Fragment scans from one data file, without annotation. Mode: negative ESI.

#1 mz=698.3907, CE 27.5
  61.9883: 999

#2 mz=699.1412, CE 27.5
  609.1457: 32
  88.9880: 999
  60.9930: 175

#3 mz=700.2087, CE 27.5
  61.9883: 999

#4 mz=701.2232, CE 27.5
  479.1490: 132
  241.0869: 316
  238.0636: 59
  226.0635: 131
  189.0773: 45
  165.0554: 41
  61.9883: 72
  59.0138: 999

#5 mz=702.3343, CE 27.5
  61.9883: 999

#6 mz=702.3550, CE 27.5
  61.9883: 999

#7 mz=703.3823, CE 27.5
  640.4035: 254
  587.1458: 208
  547.8326: 221
  440.9650: 228
  369.1931: 232
  277.2165: 789
  256.2359: 326
  255.2338: 460
  209.1178: 243
  205.1718: 224
  171.1027: 527
  109.0657: 232
  78.9596: 228
  62.0299: 214
  61.9882: 999
  59.0138: 268
  57.0774: 232

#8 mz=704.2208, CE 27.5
  61.9883: 999

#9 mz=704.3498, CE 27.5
  61.9883: 999

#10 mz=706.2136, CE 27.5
  481.1657: 34
  61.9883: 999

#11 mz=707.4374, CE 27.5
  447.2233: 32
  278.2206: 71
  277.2171: 842
  253.0929: 86
  235.0823: 33
  212.1374: 50
  211.1339: 999
  183.1390: 55
  59.0138: 51

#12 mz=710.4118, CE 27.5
  61.9883: 999

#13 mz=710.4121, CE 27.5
  61.9882: 999

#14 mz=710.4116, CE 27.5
  61.9883: 999

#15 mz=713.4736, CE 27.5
  713.4731: 999
  677.4969: 28
  671.1381: 7
  574.5079: 7
  401.6596: 7
  283.2646: 5
  216.1570: 5
  211.9574: 5
  100.0351: 5
  70.9862: 6
  61.9882: 8
  59.0138: 8

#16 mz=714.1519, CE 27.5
  652.1599: 33
  651.1561: 180
  489.1023: 37
  447.0937: 32
  285.0404: 139
  283.0246: 191
  255.0299: 75
  61.9883: 999

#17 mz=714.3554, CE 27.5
  61.9883: 999

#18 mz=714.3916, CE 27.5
  61.9883: 999

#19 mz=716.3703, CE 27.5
  61.9883: 999

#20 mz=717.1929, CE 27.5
  96.9601: 999
  79.9573: 33

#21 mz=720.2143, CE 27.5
  61.9883: 999

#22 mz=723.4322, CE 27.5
  294.2157: 41
  293.2122: 405
  278.2208: 50
  277.2170: 490
  275.2014: 34
  253.0928: 164
  235.0820: 31
  227.1289: 102
  212.1370: 42
  211.1338: 672
  210.1216: 59
  209.1181: 999
  183.1390: 46
  101.0243: 39
  89.0245: 31
  83.0503: 50
  71.0138: 47
  59.0138: 74

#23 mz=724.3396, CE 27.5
  61.9883: 999

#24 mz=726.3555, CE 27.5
  61.9883: 999

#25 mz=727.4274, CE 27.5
  278.2207: 47
  277.2170: 471
  253.0924: 57
  172.1062: 44
  171.1026: 999
  59.0138: 145

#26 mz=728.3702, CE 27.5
  61.9883: 999

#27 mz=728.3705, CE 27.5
  61.9883: 999

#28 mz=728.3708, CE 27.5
  61.9883: 999

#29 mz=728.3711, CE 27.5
  61.9883: 999

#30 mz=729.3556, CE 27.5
  89.0244: 111
  88.9881: 999
  88.0041: 33
  61.9883: 36
  60.9931: 172

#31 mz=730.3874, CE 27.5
  61.9883: 999

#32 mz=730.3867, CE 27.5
  61.9883: 999

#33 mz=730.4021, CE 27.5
  61.9883: 999

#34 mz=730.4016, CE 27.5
  61.9883: 999

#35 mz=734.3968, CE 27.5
  61.9883: 999

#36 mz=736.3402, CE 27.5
  61.9883: 999

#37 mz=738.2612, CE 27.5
  61.9883: 999

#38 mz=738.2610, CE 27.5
  61.9883: 999

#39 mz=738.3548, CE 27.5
  61.9883: 999

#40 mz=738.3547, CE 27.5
  61.9883: 999

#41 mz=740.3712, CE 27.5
  61.9883: 999

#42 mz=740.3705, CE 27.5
  61.9883: 999

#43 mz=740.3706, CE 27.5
  61.9883: 999

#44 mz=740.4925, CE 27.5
  61.9883: 999

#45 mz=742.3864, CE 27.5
  61.9883: 999

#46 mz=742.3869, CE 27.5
  278.2203: 61
  277.2169: 83
  209.1179: 61
  61.9883: 999

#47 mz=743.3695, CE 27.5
  89.0244: 203
  88.9880: 999
  88.0040: 44
  60.9930: 178

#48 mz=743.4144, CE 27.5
  694.1061: 126
  620.5206: 95
  431.2146: 122
  277.2176: 259
  255.2345: 139
  211.1336: 501
  171.1017: 126
  152.9960: 381
  82.0078: 98
  78.9590: 999
  61.9884: 516

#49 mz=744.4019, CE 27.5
  61.9883: 999

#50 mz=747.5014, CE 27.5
  61.9883: 999

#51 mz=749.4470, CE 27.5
  294.1785: 68
  293.1757: 595
  237.1087: 68
  236.1051: 823
  222.1576: 68
  221.1543: 999
  220.1465: 409
  205.1236: 33
  192.1155: 64
  153.0559: 43
  127.0762: 32
  71.0139: 91
  61.9882: 103

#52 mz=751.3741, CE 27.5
  397.1348: 54
  277.2171: 35
  75.0087: 999
  72.9930: 49

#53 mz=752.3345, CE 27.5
  61.9883: 999

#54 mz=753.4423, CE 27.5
  433.2092: 50
  278.2215: 43
  277.2169: 499
  253.0927: 67
  198.1210: 63
  197.1181: 999
  61.9883: 65
  59.0137: 127

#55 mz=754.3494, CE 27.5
  61.9883: 999

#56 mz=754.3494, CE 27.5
  61.9883: 999

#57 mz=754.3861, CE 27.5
  61.9883: 999

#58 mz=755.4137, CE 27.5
  755.4136: 334
  295.7172: 196
  277.2172: 516
  271.2618: 183
  264.8297: 158
  223.1340: 376
  115.8662: 180
  96.8765: 163
  70.9868: 382
  61.9882: 999
  59.0138: 273

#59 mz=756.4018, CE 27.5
  61.9883: 999

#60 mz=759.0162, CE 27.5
  557.9893: 33
  556.9834: 147
  474.9930: 63
  459.0162: 38
  374.9919: 139
  359.0145: 62
  332.9823: 40
  317.0039: 178
  301.0262: 110
  217.0027: 999
  201.0250: 99
  174.9922: 187
  159.0148: 226
  59.0137: 533

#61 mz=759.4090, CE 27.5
  759.4168: 263
  587.1334: 97
  447.2172: 85
  278.2206: 191
  277.2166: 999
  255.2329: 82
  253.0936: 88
  235.0818: 126
  227.1291: 127
  209.1181: 680
  152.9954: 111
  78.9590: 198
  71.0141: 75
  61.9883: 408

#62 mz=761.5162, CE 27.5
  61.9883: 999

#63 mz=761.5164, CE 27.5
  61.9883: 999

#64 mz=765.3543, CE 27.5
  89.0244: 329
  88.9880: 999
  87.0087: 32
  60.9930: 172

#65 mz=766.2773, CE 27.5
  61.9883: 999

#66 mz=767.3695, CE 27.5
  89.0244: 119
  88.9880: 999
  60.9930: 176

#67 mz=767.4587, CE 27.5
  278.2204: 93
  277.2171: 999
  253.0930: 74
  235.0822: 53
  212.1377: 58
  211.1339: 798
  183.1392: 38
  59.0138: 163

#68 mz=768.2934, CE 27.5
  153.0558: 39
  61.9883: 999

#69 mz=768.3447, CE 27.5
  61.9883: 999

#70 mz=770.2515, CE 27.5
  61.9883: 999

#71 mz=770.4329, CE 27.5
  61.9883: 999

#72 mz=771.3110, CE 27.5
  117.9288: 51
  117.0194: 49
  116.9287: 999
  99.9259: 108

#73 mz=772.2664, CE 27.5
  61.9883: 999

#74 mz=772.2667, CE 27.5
  61.9883: 999

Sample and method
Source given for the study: Bletilla striata
Instrument: Q Exactive
Project: Reference metabolome of Bletilla striata, several tissues, redundant spectra removed
